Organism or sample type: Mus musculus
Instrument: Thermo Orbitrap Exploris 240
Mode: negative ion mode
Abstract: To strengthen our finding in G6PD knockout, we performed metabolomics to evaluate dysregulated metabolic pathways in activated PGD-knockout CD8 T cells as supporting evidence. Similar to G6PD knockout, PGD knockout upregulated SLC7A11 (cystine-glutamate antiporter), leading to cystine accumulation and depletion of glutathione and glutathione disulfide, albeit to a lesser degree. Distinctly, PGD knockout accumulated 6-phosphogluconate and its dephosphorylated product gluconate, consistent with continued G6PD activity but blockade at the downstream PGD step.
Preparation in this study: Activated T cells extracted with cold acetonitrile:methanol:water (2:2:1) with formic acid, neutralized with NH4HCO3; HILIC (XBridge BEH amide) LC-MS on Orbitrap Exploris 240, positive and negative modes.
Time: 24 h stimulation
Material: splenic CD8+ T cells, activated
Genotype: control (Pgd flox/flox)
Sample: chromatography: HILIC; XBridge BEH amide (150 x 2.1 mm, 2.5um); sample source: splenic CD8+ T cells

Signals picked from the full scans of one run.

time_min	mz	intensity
8.84	255.982	5.2e4
8.84	198.075	5.1e4
8.85	306.049	1.5e5
8.85	211.001	1.3e5
8.85	308.045	6.5e4
8.85	180.957	5.7e4
8.85	179.038	5.3e4
8.85	293.099	4.1e4
8.85	292.034	3.4e4
8.87	382.116	1.6e5
8.87	311.044	1.6e5
8.87	297.028	4.9e4
8.87	323.110	3.3e4
8.89	227.694	1.3e5
8.89	196.023	7.5e4
8.89	315.050	5.9e4
8.89	270.047	3.4e4
8.90	202.079	2.2e5
8.90	295.034	2.2e5
8.90	320.044	1.8e5
8.90	384.114	8.2e4
8.90	225.934	6.9e4
8.90	408.089	6.3e4
8.90	368.100	4.5e4
8.90	471.068	4.5e4
8.90	575.091	3.4e4
8.90	488.043	3.4e4
8.92	430.083	6.8e5
8.92	227.961	1.9e5
8.92	136.863	1.2e5
8.92	446.057	1.1e5
8.92	213.013	6.2e4
8.92	424.066	6.1e4
8.92	559.115	4.8e4
8.92	597.084	4.6e4
8.92	227.931	4.0e4
8.94	581.109	2.2e5
8.94	171.139	2.2e5
8.94	227.691	2.0e5
8.94	89.026	1.4e5
8.94	667.191	5.3e4
8.94	317.045	3.5e4
8.94	417.150	3.4e4
8.95	146.046	5.8e5
8.95	732.135	6.3e4
8.95	185.155	5.8e4
8.95	236.079	5.1e4
8.95	116.035	3.4e4
8.97	121.030	5.0e5
8.97	362.119	1.7e5
8.97	128.044	6.5e4
8.97	297.070	3.5e4
8.99	128.039	3.6e5
8.99	372.103	4.2e4
8.99	394.086	3.7e4
9.00	302.001	1.8e5
9.00	89.026	1.4e5
9.00	344.046	8.7e4
9.02	509.647	6.5e4
9.02	337.019	5.3e4
9.04	452.065	7.5e4
9.06	243.062	5.9e5
9.07	301.042	2.4e5
9.07	227.691	8.9e4
9.09	112.986	4.6e5
9.09	317.016	3.5e4
9.11	123.902	4.5e5
9.11	263.899	9.5e4
9.11	261.902	7.8e4
9.11	260.023	7.8e4
9.11	105.019	7.3e4
9.11	76.970	6.9e4
9.13	132.868	5.2e5
9.13	121.030	5.0e5
9.15	143.108	6.8e4
9.16	146.046	5.0e5
9.16	281.112	5.0e4
9.18	323.024	8.2e4
9.18	212.018	4.8e4
9.20	150.017	3.0e5
9.22	128.039	1.9e5
9.22	102.020	1.8e5
9.24	232.020	1.8e5
9.25	132.030	2.8e5
9.25	136.863	1.4e5
9.27	89.026	7.4e4
9.31	94.981	6.2e5
9.31	227.693	4.7e4
9.33	134.865	4.4e5
9.33	255.982	9.3e4
9.35	280.104	2.0e5
9.35	246.028	4.1e4
9.36	131.091	6.8e5
9.36	151.061	6.3e5
9.36	170.080	1.0e5
9.38	134.865	5.1e5
9.38	212.091	2.9e5
9.38	179.038	8.3e4
9.38	259.119	4.6e4
9.38	211.082	4.6e4
9.38	283.164	4.5e4
9.40	123.902	4.5e5
9.40	119.017	2.4e5
9.40	333.156	3.4e4
9.42	349.124	1.1e5
9.42	190.010	9.6e4
9.44	227.690	3.7e4
9.46	149.945	4.5e4
9.46	342.095	4.3e4
9.48	89.023	5.7e4
9.48	130.091	5.1e4
9.50	168.836	6.3e5
9.50	185.994	3.0e5
9.50	174.829	3.0e5
9.50	125.900	2.4e5
9.50	96.970	1.5e5
9.50	256.059	1.4e5
9.50	187.038	9.5e4
9.50	187.991	8.5e4
9.50	92.928	6.1e4
9.50	176.826	6.0e4
9.50	207.976	5.9e4
9.50	130.085	5.6e4
9.50	208.935	3.8e4
9.54	172.958	1.3e5
9.54	204.971	4.2e4
9.54	194.906	3.7e4
9.56	94.981	5.6e5
9.56	196.994	5.6e4
9.56	181.009	4.2e4
9.56	130.091	4.0e4
9.58	188.939	8.3e4
9.62	230.047	6.2e4
9.62	188.036	3.5e4
9.64	299.068	4.8e4
9.66	171.139	2.3e5
9.71	87.020	4.0e4
9.71	129.092	3.5e4
9.73	255.233	2.8e5
9.73	89.026	1.1e5
9.73	247.843	3.4e4
9.74	103.957	4.1e4
9.74	245.845	3.5e4
9.76	123.902	4.4e5
9.76	125.901	1.3e5
9.76	157.123	1.1e5
9.76	115.077	7.8e4
9.76	211.001	4.4e4
9.78	201.026	4.9e5
9.78	452.066	4.3e4
9.80	301.042	1.9e5
9.82	71.014	1.8e5
9.84	132.868	4.8e5
9.85	136.863	1.1e5
9.85	187.010	8.1e4
9.85	196.023	7.5e4
9.85	202.987	6.1e4
9.85	216.063	4.4e4
9.87	128.030	1.2e5
9.89	261.902	9.8e4
9.89	265.897	5.0e4
9.91	132.868	5.3e5
9.91	123.902	4.2e5
9.91	685.201	1.9e5
9.91	263.899	1.2e5
9.91	337.019	5.5e4
9.94	182.032	4.0e4
9.96	71.014	3.7e5
9.96	227.691	1.8e5
9.96	176.093	4.9e4
9.98	226.003	3.5e4
10.00	112.986	4.1e5
10.00	134.866	1.1e5
10.00	339.067	4.9e4
10.00	249.970	3.6e4
10.01	242.967	2.0e5
10.01	236.971	1.2e5
10.01	424.066	1.1e5
10.01	227.931	7.2e4
10.01	216.968	6.8e4
10.01	203.082	4.5e4
10.01	295.025	3.6e4
10.03	210.038	5.6e5
10.03	308.108	1.3e5
10.03	509.146	1.3e5
10.03	225.934	1.1e5
10.03	446.058	7.9e4
10.03	286.025	6.1e4
10.03	597.084	4.1e4
10.03	448.033	3.6e4
10.05	71.014	4.5e5
10.05	295.034	2.1e5
10.05	227.961	1.8e5
10.05	408.089	1.4e5
10.05	270.047	7.7e4
10.05	559.115	6.9e4
10.05	575.092	4.6e4
10.05	202.029	4.3e4
10.05	308.080	3.8e4
10.07	430.083	5.3e5
10.07	202.079	2.8e5
10.07	581.109	1.5e5
10.07	225.062	6.2e4
10.07	765.914	4.5e4
10.07	269.088	4.3e4
10.07	518.129	4.2e4
10.09	119.035	3.6e5
10.09	113.024	3.4e5
10.09	129.032	2.3e5
10.09	75.009	1.1e5
10.09	641.091	7.2e4
10.09	459.122	5.2e4
10.09	610.149	5.0e4
10.12	309.097	9.4e4
10.12	239.077	8.8e4
10.12	367.110	5.6e4
10.12	77.025	5.1e4
10.12	122.033	3.8e4
10.14	213.013	1.1e5
10.14	241.217	5.5e4
10.14	210.026	4.0e4
10.16	113.025	5.0e5
10.16	143.035	3.0e5
10.16	330.081	6.9e4
10.16	331.091	5.4e4
10.16	361.061	3.9e4
10.19	119.035	4.0e5
10.19	222.038	8.8e4
10.19	232.020	6.9e4
10.21	146.046	6.7e5
10.21	124.008	6.0e5
10.21	234.976	3.0e5
10.21	149.046	1.1e5
10.21	359.118	6.5e4
10.21	115.004	5.9e4
10.21	261.059	5.9e4
10.24	217.003	7.0e5
10.24	113.025	6.5e5
10.24	101.024	6.4e5
10.24	366.108	5.2e5
10.24	240.970	3.3e5
10.24	275.032	1.9e5
10.24	314.946	8.3e4
10.24	360.128	8.2e4
10.24	156.991	5.9e4
10.24	215.037	5.4e4
10.26	161.046	5.0e5
10.26	242.052	4.2e5
10.26	153.017	1.5e5
10.26	262.070	4.9e4
10.29	71.014	7.3e5
10.29	143.035	5.4e5
10.29	131.035	2.0e5
10.29	326.110	1.4e5
10.29	208.985	3.7e4
10.31	99.045	8.8e4
10.31	193.035	7.3e4
10.31	327.064	3.6e4
10.31	181.966	3.5e4
10.34	134.866	5.0e5
10.34	132.868	4.6e5
10.34	136.863	1.3e5
10.34	283.030	7.5e4
10.34	218.011	4.1e4
10.38	116.072	5.9e5
10.38	126.003	3.8e5
10.38	174.993	9.9e4
10.38	129.019	7.4e4
10.40	158.046	3.1e5
10.40	111.020	1.7e5
10.40	338.110	6.8e4
10.40	266.019	3.9e4
10.40	408.044	3.4e4
10.40	342.095	3.3e4
10.42	333.092	4.6e5
10.42	312.094	4.3e5
10.42	289.102	5.8e4
10.42	458.106	5.4e4
10.42	181.029	3.6e4
10.44	105.019	3.8e5
10.44	102.020	2.5e5
10.44	418.000	9.0e4
10.44	320.080	8.5e4
10.44	442.111	5.3e4
10.44	297.973	5.2e4
10.44	543.015	5.1e4
10.44	310.997	4.9e4
10.44	293.069	4.8e4
10.46	135.030	2.3e5
10.46	99.006	1.4e5
10.46	187.072	6.6e4
10.48	199.969	5.4e5
10.48	116.035	1.1e5
10.48	192.034	8.3e4
10.48	201.113	7.0e4
10.48	177.077	5.0e4
10.48	283.069	3.8e4
10.48	223.025	3.4e4
10.50	509.146	6.0e5
10.50	243.062	1.2e5
10.50	182.057	1.0e5
10.50	199.098	4.8e4
10.50	185.057	3.9e4
10.50	382.941	3.9e4
10.51	173.057	6.6e5
10.51	323.079	5.6e5
10.51	305.045	2.5e5
10.51	330.040	1.4e5
10.51	322.083	1.2e5
10.51	321.156	1.0e5
10.51	315.094	9.2e4
10.51	145.014	8.0e4
10.51	286.978	7.6e4
10.51	189.077	7.4e4
10.51	365.180	6.6e4
10.51	242.044	6.0e4
10.51	155.046	5.9e4
10.51	88.040	5.2e4
10.51	289.130	4.8e4
10.51	168.981	4.7e4
10.51	331.076	4.4e4
10.51	227.067	3.8e4
10.51	215.093	3.8e4
10.51	205.108	3.8e4
10.51	276.053	3.6e4
10.53	125.011	7.2e5
10.53	196.011	4.2e5
10.53	279.053	2.7e5
10.53	125.007	2.3e5
10.53	206.011	2.2e5
10.53	75.009	2.1e5
10.53	74.007	2.0e5
10.53	187.098	1.9e5
10.53	307.140	1.8e5
10.53	263.114	1.7e5
10.53	144.013	1.5e5
10.53	215.067	1.5e5
10.53	180.034	1.4e5
10.53	676.196	1.3e5
10.53	77.007	1.2e5
10.53	72.993	1.2e5
10.53	291.145	1.1e5
10.53	171.066	1.1e5
10.53	200.986	1.0e5
10.53	366.946	9.4e4
10.53	159.041	8.7e4
10.53	226.083	7.9e4
10.53	250.021	7.7e4
10.53	476.083	7.2e4
10.53	278.057	6.3e4
10.53	346.992	6.2e4
10.53	208.011	5.1e4
10.53	283.119	4.9e4
10.53	306.040	4.7e4
10.53	154.966	4.7e4
10.53	89.027	4.1e4
10.53	217.952	4.1e4
10.53	171.041	3.8e4
10.54	121.030	5.4e5
10.54	624.067	3.1e5
10.54	374.035	2.1e5
10.54	164.000	2.1e5
10.54	749.081	1.5e5
10.54	202.079	1.2e5
10.54	79.957	1.1e5
10.54	227.693	1.0e5
10.54	874.096	8.7e4
10.54	321.026	7.4e4
10.54	256.094	5.8e4
10.54	125.899	5.0e4
10.54	108.979	4.8e4
10.54	117.019	4.5e4
10.54	247.119	4.4e4
10.54	101.061	4.4e4
10.54	277.129	4.2e4
10.54	200.068	3.5e4
10.54	150.023	3.4e4
10.56	521.033	1.5e5
10.56	185.082	8.1e4
10.56	641.091	5.0e4
10.56	771.063	4.8e4
10.56	241.012	3.4e4
10.58	112.986	3.6e5
10.58	165.041	3.2e5
10.58	99.045	2.6e5
10.58	179.038	7.3e4
10.58	227.690	6.4e4
10.58	396.018	6.4e4
10.58	646.049	6.3e4
10.58	411.126	3.9e4
10.59	141.017	7.2e5
10.59	265.075	2.1e5
10.59	357.108	1.3e5
10.59	418.000	9.0e4
10.59	76.970	7.3e4
10.59	543.015	5.4e4
10.59	334.082	5.3e4
10.61	297.973	9.2e4
10.61	239.004	7.4e4
10.61	343.006	5.2e4
